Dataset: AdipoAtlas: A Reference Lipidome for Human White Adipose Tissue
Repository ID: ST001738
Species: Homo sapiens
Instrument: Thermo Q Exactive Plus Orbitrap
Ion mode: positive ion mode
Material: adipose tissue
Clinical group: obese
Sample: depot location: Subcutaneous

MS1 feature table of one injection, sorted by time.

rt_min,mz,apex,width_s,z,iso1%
8.04,177.055,1.2e6,6,-,-
8.05,717.476,9.7e5,8,1,22
8.06,214.084,1.1e6,5,-,-
8.08,716.473,2.0e6,9,-,-
8.08,721.428,1.4e6,9,1,42
8.08,737.402,1.2e6,9,1,43
8.09,518.361,5.2e5,8,2,66
8.10,430.389,1.4e6,10,1,27
8.10,524.371,1.4e6,14,1,28
8.10,428.373,7.8e5,13,1,25
8.12,223.096,6.0e5,16,-,-
8.15,496.348,6.4e5,9,1,13
8.16,214.095,9.3e5,18,-,-
8.17,262.166,1.0e6,9,1,18
8.17,400.378,1.6e6,11,1,25
8.18,100.076,5.5e6,2,-,-
8.20,214.085,1.1e6,12,-,-
8.21,394.293,3.0e6,10,1,23
8.21,504.441,2.6e6,10,1,36
8.21,474.335,5.6e5,9,2,54
8.22,354.300,2.6e6,10,1,26
8.24,214.084,9.6e5,9,-,-
8.26,146.980,4.7e6,5,-,-
8.26,310.274,5.8e5,8,1,21
8.27,149.023,1.4e6,30,-,-
8.27,496.421,5.3e5,8,1,36
8.29,114.092,1.2e6,123,-,-
8.29,102.092,3.1e6,29,-,-
8.29,214.095,9.6e5,27,-,-
8.29,349.211,8.1e5,9,-,-
8.29,223.096,5.6e5,5,-,-
8.34,141.000,3.8e6,3,-,-
8.34,103.956,1.4e6,9,-,-
8.34,121.966,8.5e5,32,-,-
8.35,105.954,6.8e5,46,-,-
8.36,214.084,1.1e6,7,-,-
8.36,583.415,5.9e5,8,1,52
8.37,452.394,8.0e5,9,1,24
8.38,141.000,3.6e6,4,-,-
8.39,214.085,1.1e6,5,-,-
8.41,395.277,6.2e5,10,-,-
8.43,226.951,1.7e6,250,-,-
8.43,214.084,9.4e5,6,-,-
8.43,159.011,8.9e5,14,-,-
8.45,118.065,2.0e6,6,-,-
8.46,100.076,5.7e6,4,-,-
8.46,408.368,9.5e5,9,1,27
8.47,141.000,3.8e6,7,-,-
8.47,104.107,8.8e5,3,-,-
8.50,118.065,2.2e6,2,-,-
8.50,214.084,1.0e6,9,-,-
8.54,118.065,2.1e6,3,-,-
8.54,159.011,8.8e5,7,-,-
8.55,347.315,5.8e5,9,1,29
8.56,364.342,1.3e6,9,1,25
8.59,546.353,1.6e6,10,1,27
8.59,393.199,1.3e6,12,1,25
8.59,387.182,8.3e5,13,-,-
8.60,325.211,9.9e5,9,1,24
8.61,141.000,3.6e6,5,-,-
8.61,159.030,7.2e5,11,-,-
8.61,354.269,1.9e6,10,1,10
8.64,118.065,2.2e6,21,-,-
8.65,214.095,1.1e6,57,1,9
8.65,159.011,8.7e5,15,-,-
8.65,331.284,6.9e5,8,1,21
8.65,369.240,5.6e5,10,1,22
8.68,282.279,1.9e6,11,1,19
8.68,104.107,1.8e6,23,-,-
8.68,303.289,1.6e6,9,1,18
8.68,214.084,1.1e6,16,-,-
8.68,308.295,5.7e5,9,-,-
8.69,506.457,2.2e6,10,1,38
8.69,103.956,1.4e6,13,-,-
8.69,320.316,1.3e6,9,1,18
8.70,146.980,4.8e6,26,-,-
8.72,141.000,3.7e6,6,-,-
8.72,214.084,1.1e6,13,-,-
8.72,121.966,7.4e5,26,-,-
8.74,758.483,9.2e5,9,1,54
8.77,386.326,2.6e6,11,1,21
8.77,103.956,1.4e6,6,-,-
8.79,363.253,6.3e5,23,-,-
8.85,339.289,5.2e5,11,1,28
8.86,141.000,3.6e6,8,-,-
8.87,395.256,1.9e6,11,1,28
8.87,357.300,2.1e6,9,1,23
8.87,374.326,1.8e6,8,1,23
8.87,159.030,7.2e5,18,-,-
8.88,177.055,1.2e6,7,-,-
8.88,214.084,1.1e6,15,-,-
8.88,215.089,1.1e6,62,-,-
8.88,223.096,6.6e5,37,-,-
8.89,146.980,4.9e6,13,-,-
8.92,118.065,2.4e6,4,-,-
8.96,145.985,5.3e5,20,-,-
8.97,141.000,3.4e6,5,-,-
8.98,100.076,5.3e6,2,-,-
8.98,103.956,1.5e6,10,1,4
8.99,223.096,6.6e5,5,-,-
9.00,540.426,6.8e5,10,-,-
9.00,538.431,6.0e5,8,1,30
9.01,283.263,4.8e5,11,-,-
9.02,118.065,2.1e6,5,-,-
9.02,177.055,1.2e6,7,-,-
9.06,103.956,1.5e6,7,-,-
9.07,220.934,1.0e6,35,-,-
9.07,164.921,8.1e5,149,-,-
9.08,141.000,3.7e6,5,-,-
9.08,118.065,2.1e6,5,-,-
9.10,494.405,8.1e5,9,1,27
9.11,219.174,5.8e5,13,-,-
9.12,452.371,5.0e5,9,1,30
9.13,177.055,1.3e6,10,-,-
9.13,121.966,7.6e5,13,-,-
9.15,229.143,1.0e6,9,-,-
9.15,386.326,7.1e5,8,-,-
9.16,379.224,6.6e5,8,-,-
9.18,214.085,1.1e6,18,-,-
9.19,363.250,2.5e6,8,1,22
9.19,117.018,1.1e6,9,-,-
9.19,341.269,3.5e6,8,1,23
9.21,141.000,4.0e6,4,-,-
9.21,160.023,5.8e5,73,-,-
9.22,118.065,2.2e6,7,-,-
9.22,102.092,2.2e6,7,-,-
9.22,103.956,1.6e6,14,-,-
9.22,105.954,7.0e5,11,-,-
9.23,450.379,9.3e5,10,1,29
9.25,114.092,1.2e6,13,-,-
9.28,214.084,1.1e6,12,-,-
9.28,513.387,5.0e5,10,1,31
9.29,177.055,1.3e6,14,-,-
9.29,125.986,1.3e6,53,-,-
9.29,159.011,1.0e6,16,-,-
9.30,468.441,6.8e5,11,-,-
9.31,382.357,9.8e5,5,1,25
9.31,406.352,6.6e5,8,-,-
9.32,141.000,4.1e6,18,-,-
9.32,116.107,6.5e5,9,-,-
9.32,382.351,6.3e5,8,-,-
9.33,118.065,2.2e6,32,-,-
9.33,786.713,1.7e6,8,-,-
9.33,382.355,1.4e6,9,1,23
9.33,334.310,1.4e6,10,1,28
9.33,213.185,7.3e5,9,1,17
9.34,763.728,5.9e5,8,1,72
9.35,428.337,4.8e5,9,1,37
9.36,785.710,3.4e6,8,-,-
9.36,102.092,3.4e6,50,-,-
9.36,212.074,2.0e6,34,-,-
9.36,266.284,1.6e6,10,1,22
9.36,364.357,1.4e6,9,1,22
9.36,374.326,8.1e5,9,-,-
9.36,226.180,4.9e5,10,-,-
9.37,420.324,4.6e6,11,1,29
9.37,408.308,1.2e6,10,1,28
9.37,244.191,1.2e6,9,1,15
9.37,164.013,8.6e5,152,-,-
9.37,787.717,5.0e5,8,1,21
9.38,146.980,4.8e6,26,-,-
9.38,228.196,3.6e6,10,1,15
9.38,431.385,7.5e5,9,1,32
9.38,223.096,7.2e5,29,-,-
9.38,491.374,5.4e5,8,-,-
9.38,103.956,1.4e6,3,-,-
9.38,469.365,1.0e6,3,-,-
9.40,220.934,9.9e5,9,-,-
9.41,446.376,9.1e5,10,1,30
9.42,468.357,1.9e6,11,-,-
9.42,492.441,1.2e6,10,1,31
9.42,470.369,6.7e5,10,-,-
9.42,508.376,5.2e5,21,-,-
9.44,464.410,5.0e5,9,1,34
9.46,469.365,1.9e6,8,-,-
9.46,485.339,1.4e6,10,1,27
9.46,345.300,1.1e6,9,-,-
9.47,367.282,1.1e6,9,1,25
9.48,362.326,7.5e5,10,-,-
9.49,214.084,1.1e6,9,-,-
9.49,159.011,9.9e5,4,-,-
9.50,356.909,5.8e5,72,-,-
9.51,146.980,4.9e6,9,-,-
9.56,220.935,1.1e6,34,-,-
9.56,223.133,8.6e5,9,1,15
9.57,288.922,1.6e6,74,-,-
9.57,649.440,5.7e5,10,-,-
9.57,270.279,1.1e6,10,1,20
9.57,634.765,6.0e5,15,3,57
9.58,226.951,2.1e6,83,-,-
9.62,393.297,6.5e5,10,1,32
9.62,388.342,5.0e5,10,1,30
9.64,214.085,1.2e6,12,-,-
9.64,634.430,6.7e5,13,-,-
9.65,103.956,1.4e6,15,-,-
9.65,379.318,7.9e5,9,1,25
9.66,146.980,4.9e6,35,-,-
9.67,114.092,1.2e6,75,-,-
9.67,619.755,6.8e5,15,3,96
9.69,141.000,3.6e6,2,-,-
9.69,214.085,1.1e6,4,-,-
9.69,214.095,9.5e5,12,-,-
9.70,216.923,6.6e5,82,-,-
9.73,177.055,1.4e6,35,-,-
9.73,605.079,9.0e5,11,3,86
9.76,214.084,9.8e5,3,-,-
9.76,223.096,7.0e5,14,-,-
9.76,105.954,7.1e5,49,-,-
9.78,214.095,1.0e6,15,1,11
9.78,590.404,9.1e5,13,3,90
9.81,328.321,1.4e6,10,-,-
9.82,214.084,9.7e5,9,-,-
9.83,431.313,1.0e6,10,1,31
9.83,350.303,5.0e5,9,1,23
9.83,576.063,6.2e5,16,3,56
9.84,103.956,1.5e6,10,-,-
9.84,214.085,9.8e5,5,-,-
9.86,561.388,5.1e5,13,-,-
9.86,453.295,5.1e5,16,-,-
9.87,310.310,2.3e6,11,1,23
9.87,854.576,5.4e5,12,1,49
9.89,159.011,9.8e5,14,-,-
9.89,214.085,1.0e6,6,-,-
9.89,575.729,8.1e5,13,1,16
9.93,561.053,5.8e5,14,1,17
9.94,832.562,6.7e5,15,2,93
9.95,164.013,7.8e5,49,-,-
9.95,339.287,7.8e5,9,-,-
9.96,103.956,1.5e6,5,-,-
9.97,223.096,7.2e5,3,-,-
10.01,431.169,6.5e5,8,-,-
10.02,141.000,3.9e6,25,1,8
10.02,223.096,7.4e5,5,-,-
10.04,811.051,7.8e5,12,-,-
10.05,436.317,6.8e5,9,1,27
10.05,365.303,5.4e5,8,1,27
10.06,214.084,1.1e6,14,-,-
10.07,810.549,9.2e5,15,-,-
10.09,118.065,2.2e6,19,-,-
10.10,159.011,1.1e6,16,-,-
10.11,149.023,2.1e6,83,-,-
10.12,565.404,5.1e6,9,1,41
10.13,788.536,1.0e6,13,2,86
10.14,212.074,1.8e6,28,-,-
10.14,767.025,8.3e5,15,-,-
10.15,909.783,3.9e6,7,1,57
10.15,362.236,5.3e5,11,-,-
10.15,484.359,4.8e5,8,-,-
10.15,118.065,2.2e6,5,-,-
10.15,524.345,7.6e5,7,1,34
10.15,426.394,6.4e5,8,1,41
10.15,160.023,5.4e5,60,-,-
10.15,789.539,4.9e5,13,-,-
10.16,146.980,4.5e6,2,-,-
10.17,534.374,4.1e6,10,1,32
10.17,125.986,1.4e6,26,-,-
10.17,177.055,1.4e6,14,-,-
10.17,911.790,7.3e5,7,1,27
10.18,492.383,1.7e6,7,1,26
10.18,766.523,1.0e6,14,1,46
10.18,491.386,5.4e5,6,-,-
10.19,149.023,2.9e6,5,-,-
10.20,146.980,4.4e6,2,-,-
10.20,389.197,1.2e6,14,-,-
10.21,433.331,3.0e6,8,1,29
10.21,214.084,1.3e6,11,-,-
10.21,193.086,1.2e6,9,1,11
10.21,217.089,9.3e5,203,-,-
10.22,118.065,2.2e6,5,-,-
10.24,400.378,1.8e6,8,1,26
10.24,422.360,8.3e5,9,1,27
10.24,167.013,7.9e5,117,-,-
10.24,501.355,7.0e5,13,-,-
10.24,457.185,6.2e5,19,-,-
10.24,450.358,4.9e5,7,-,-
10.25,744.510,1.2e6,13,-,-
10.26,285.298,2.3e6,11,-,-
10.26,395.214,1.6e6,15,1,24
10.26,223.096,6.7e5,10,-,-
10.27,141.000,3.8e6,5,-,-
10.27,159.030,7.7e5,2,1,8
10.27,332.292,7.3e5,7,1,22
10.27,105.954,6.5e5,20,-,-
10.27,160.023,5.1e5,11,-,-
10.27,551.425,9.5e5,8,-,-
10.28,145.986,5.6e5,158,-,-
10.29,141.000,3.7e6,3,-,-
10.31,745.012,6.7e5,17,-,-
10.31,209.081,5.9e5,6,1,13
10.31,191.070,4.9e5,6,-,-
10.32,279.159,2.7e6,11,1,17
10.32,396.384,1.2e6,8,1,24
10.32,167.034,8.5e5,10,-,-
10.32,722.998,6.6e5,15,2,53
10.32,552.428,4.9e5,8,1,25
10.34,141.000,4.1e6,9,-,-
10.34,103.956,1.5e6,9,-,-
10.34,159.011,1.1e6,12,-,-
10.34,722.497,8.0e5,15,-,-
10.36,146.980,4.7e6,12,-,-
10.37,118.065,2.1e6,3,-,-
10.37,223.096,6.9e5,8,-,-
10.38,429.240,3.0e6,7,1,26
10.39,549.409,2.9e6,8,1,40
10.39,214.084,1.3e6,11,-,-
10.40,567.420,1.9e6,9,1,44
10.40,102.092,3.5e6,31,-,-
10.41,118.065,2.0e6,2,-,-
10.42,700.484,5.9e5,17,2,78
10.45,164.013,8.4e5,33,-,-
10.45,216.923,6.5e5,14,-,-
10.45,565.404,5.8e5,10,-,-
10.47,223.096,7.6e5,3,-,-
10.47,103.956,1.5e6,6,-,-
10.47,177.055,1.5e6,14,-,-
10.47,159.011,1.1e6,3,-,-
10.48,214.084,1.3e6,6,-,-
10.51,177.055,1.4e6,2,-,-
10.52,171.149,6.3e5,217,-,-
10.53,103.956,1.5e6,7,-,-
10.53,678.471,5.0e5,16,-,-
10.56,416.373,1.5e6,11,1,25
10.56,259.190,5.4e5,10,1,18
10.57,393.297,3.3e6,11,-,-
10.57,409.271,6.4e5,10,1,33
10.58,401.341,1.2e6,10,1,27
10.58,160.023,6.5e5,22,-,-
10.59,118.065,2.1e6,11,-,-
10.59,388.342,1.6e6,11,1,25
10.60,372.319,2.5e6,11,-,-
10.60,177.055,1.4e6,7,-,-
10.60,394.301,7.9e5,11,1,13
10.60,397.331,6.1e5,10,1,28
10.60,414.358,4.8e5,18,-,-
10.62,159.011,1.1e6,10,-,-
10.63,141.000,4.3e6,3,-,-
10.63,105.954,7.8e5,75,-,-
10.63,223.096,7.7e5,7,-,-
10.65,149.023,1.7e6,27,-,-
10.65,419.313,6.4e5,11,-,-
10.66,337.329,3.1e6,10,1,11
10.66,358.308,2.4e6,8,1,27
10.66,374.282,9.9e5,7,1,24
10.66,319.300,6.0e5,9,1,24
10.66,381.384,7.6e5,9,-,-
10.68,141.000,3.9e6,3,-,-
10.68,118.065,2.3e6,11,-,-
10.71,125.986,1.3e6,19,-,-
10.71,637.468,4.9e5,10,2,70
10.72,199.189,1.7e6,166,-,-
10.73,214.085,1.0e6,8,-,-
10.76,146.980,4.9e6,34,-,-
10.76,615.455,5.6e5,9,2,67
10.78,141.000,4.2e6,9,-,-
10.78,103.956,1.6e6,50,-,-
10.78,223.096,7.8e5,15,-,-
10.78,121.966,7.5e5,24,-,-
10.79,397.271,1.4e6,13,1,23
10.79,359.315,1.4e6,7,1,24
10.79,325.310,1.3e6,9,1,25
10.79,342.337,1.2e6,8,1,25
10.79,376.342,7.9e5,7,1,27
10.79,350.305,6.6e5,10,-,-
10.80,177.055,1.4e6,13,-,-
10.80,159.011,1.2e6,23,-,-
10.81,449.285,5.5e5,9,1,22
10.82,114.092,1.3e6,34,-,-
10.83,164.013,8.1e5,8,-,-
10.85,423.347,8.6e5,9,1,29
10.85,121.966,7.7e5,13,-,-
10.85,593.442,7.1e5,8,2,60
10.86,348.347,5.5e5,10,1,20
10.91,102.092,3.2e6,27,-,-
10.91,118.065,2.2e6,7,-,-
10.91,177.055,1.4e6,10,-,-
10.91,571.931,5.5e5,8,1,18
10.92,141.000,4.1e6,5,-,-
10.92,214.084,1.3e6,11,-,-
10.92,158.964,5.9e5,49,-,-
10.92,160.023,5.3e5,16,-,-
10.95,571.429,7.5e5,8,1,26
10.97,338.342,1.9e6,10,1,26
10.97,164.013,8.0e5,10,-,-
10.98,216.923,6.9e5,29,-,-
10.99,141.000,3.7e6,4,-,-
10.99,214.084,1.3e6,9,-,-
11.00,549.416,7.5e5,9,2,69
11.04,141.000,3.9e6,3,-,-
11.04,100.076,5.3e6,4,-,-
11.06,118.065,2.2e6,5,-,-
11.06,159.030,7.0e5,7,-,-
11.07,220.935,1.1e6,108,-,-
11.07,223.096,7.2e5,11,-,-
11.07,629.433,6.4e5,12,-,-
11.09,118.065,2.1e6,5,-,-
11.09,159.011,1.1e6,7,-,-
11.09,527.403,8.1e5,10,2,65
11.10,214.084,1.2e6,11,-,-
11.10,629.098,5.5e5,15,1,30
11.10,214.095,1.2e6,45,-,-
